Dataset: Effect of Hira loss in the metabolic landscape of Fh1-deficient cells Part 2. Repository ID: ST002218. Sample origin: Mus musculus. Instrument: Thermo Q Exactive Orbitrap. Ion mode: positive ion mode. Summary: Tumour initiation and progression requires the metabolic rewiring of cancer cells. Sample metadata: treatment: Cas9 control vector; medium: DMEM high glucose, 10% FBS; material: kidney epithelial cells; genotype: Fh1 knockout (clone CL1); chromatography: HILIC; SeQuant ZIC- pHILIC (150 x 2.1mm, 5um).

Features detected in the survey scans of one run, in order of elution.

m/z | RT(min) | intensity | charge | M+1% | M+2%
880.587 | 1.19 | 4.8e5 | 1 | 65 | -
858.600 | 1.19 | 4.0e5 | - | - | -
795.572 | 1.19 | 4.0e5 | - | - | -
720.468 | 1.19 | 3.8e5 | - | - | -
672.447 | 1.19 | 3.7e5 | - | - | -
711.469 | 1.19 | 3.3e5 | - | - | -
664.458 | 1.19 | 3.1e5 | - | - | -
755.996 | 1.19 | 2.8e5 | - | - | -
655.420 | 1.19 | 2.7e5 | - | - | -
74.940 | 1.19 | 2.5e5 | - | - | -
86.951 | 1.19 | 2.0e5 | - | - | -
744.513 | 1.19 | 1.9e5 | - | - | -
851.545 | 1.19 | 1.6e5 | - | - | -
752.557 | 1.21 | 1.2e6 | 1 | 51 | -
536.166 | 1.21 | 9.6e5 | 1 | 41 | 33
690.458 | 1.21 | 8.9e5 | - | - | -
697.954 | 1.21 | 8.6e5 | - | - | -
722.511 | 1.21 | 8.3e5 | - | - | -
785.508 | 1.21 | 8.0e5 | 2 | 60 | -
675.439 | 1.21 | 7.9e5 | 2 | 84 | -
860.616 | 1.21 | 7.4e5 | - | - | -
820.583 | 1.21 | 6.3e5 | - | - | -
261.149 | 1.21 | 6.0e5 | - | - | -
778.574 | 1.21 | 6.0e5 | 1 | 58 | -
631.414 | 1.21 | 5.7e5 | 2 | 120 | -
856.584 | 1.21 | 5.7e5 | - | - | -
780.589 | 1.21 | 5.6e5 | - | - | -
609.401 | 1.21 | 5.3e5 | - | - | -
854.571 | 1.21 | 5.2e5 | 1 | 72 | -
706.453 | 1.21 | 5.2e5 | - | - | -
425.363 | 1.21 | 5.1e5 | - | - | -
774.542 | 1.21 | 5.1e5 | 1 | 60 | -
776.555 | 1.21 | 4.6e5 | - | - | -
478.353 | 1.21 | 4.4e5 | - | - | -
822.598 | 1.21 | 4.1e5 | - | - | -
554.176 | 1.21 | 3.7e5 | - | - | -
663.453 | 1.21 | 3.5e5 | - | - | -
714.506 | 1.21 | 3.0e5 | - | - | -
840.610 | 1.21 | 2.9e5 | - | - | -
87.509 | 1.21 | 2.8e5 | - | - | -
818.568 | 1.21 | 2.6e5 | - | - | -
561.390 | 1.21 | 2.5e5 | - | - | -
830.033 | 1.21 | 2.4e5 | - | - | -
802.592 | 1.21 | 1.6e5 | - | - | -
90.066 | 1.21 | 1.4e5 | - | - | -
74.938 | 1.21 | 1.3e5 | - | - | -
413.266 | 1.21 | 1.3e5 | - | - | -
84.509 | 1.23 | 1.2e6 | - | - | -
796.583 | 1.23 | 1.2e6 | 1 | 67 | -
740.558 | 1.23 | 1.1e6 | 1 | 49 | -
494.347 | 1.23 | 1.1e6 | 1 | 35 | -
742.537 | 1.23 | 1.1e6 | 1 | 58 | -
692.557 | 1.23 | 1.0e6 | 1 | 42 | -
87.400 | 1.23 | 1.0e6 | - | - | -
719.467 | 1.23 | 1.0e6 | 2 | 90 | -
800.618 | 1.23 | 1.0e6 | 1 | 45 | 14
84.396 | 1.23 | 9.6e5 | - | - | -
113.132 | 1.23 | 9.4e5 | - | - | -
653.427 | 1.23 | 9.4e5 | 2 | 49 | -
680.480 | 1.23 | 8.5e5 | 1 | 49 | -
81.170 | 1.23 | 8.1e5 | - | - | -
763.491 | 1.23 | 7.9e5 | 2 | 86 | -
816.589 | 1.23 | 7.9e5 | 1 | 43 | -
694.422 | 1.23 | 6.7e5 | - | - | -
754.573 | 1.23 | 5.8e5 | 1 | 57 | -
84.395 | 1.23 | 5.7e5 | - | - | -
87.398 | 1.23 | 5.7e5 | - | - | -
610.184 | 1.23 | 5.4e5 | - | - | -
842.625 | 1.23 | 5.3e5 | 1 | 52 | -
692.522 | 1.23 | 5.3e5 | - | - | -
862.629 | 1.23 | 5.1e5 | - | - | -
436.342 | 1.23 | 5.0e5 | - | - | -
84.620 | 1.23 | 4.9e5 | - | - | -
71.086 | 1.23 | 4.5e5 | - | - | -
81.169 | 1.23 | 4.3e5 | - | - | -
87.176 | 1.23 | 4.2e5 | - | - | -
738.541 | 1.23 | 4.0e5 | - | - | -
125.000 | 1.23 | 3.9e5 | - | - | -
634.451 | 1.23 | 3.9e5 | - | - | -
733.486 | 1.23 | 3.6e5 | - | - | -
611.184 | 1.23 | 3.5e5 | - | - | -
89.842 | 1.23 | 3.5e5 | - | - | -
356.262 | 1.23 | 3.3e5 | - | - | -
97.820 | 1.23 | 3.3e5 | - | - | -
866.626 | 1.23 | 2.9e5 | - | - | -
757.591 | 1.23 | 2.8e5 | - | - | -
87.174 | 1.23 | 2.3e5 | - | - | -
84.059 | 1.23 | 1.5e5 | - | - | -
740.522 | 1.25 | 1.1e6 | 1 | 48 | -
167.034 | 1.25 | 1.1e6 | - | - | -
546.400 | 1.25 | 1.0e6 | 1 | 35 | -
121.028 | 1.25 | 8.7e5 | - | - | -
81.393 | 1.25 | 8.4e5 | - | - | -
714.543 | 1.25 | 7.7e5 | 1 | 43 | -
726.542 | 1.25 | 7.4e5 | 1 | 54 | -
830.571 | 1.25 | 7.1e5 | 1 | 50 | -
81.506 | 1.25 | 6.0e5 | - | - | -
752.520 | 1.25 | 5.7e5 | - | - | -
738.506 | 1.25 | 5.7e5 | 1 | 56 | -
676.548 | 1.25 | 5.6e5 | - | - | -
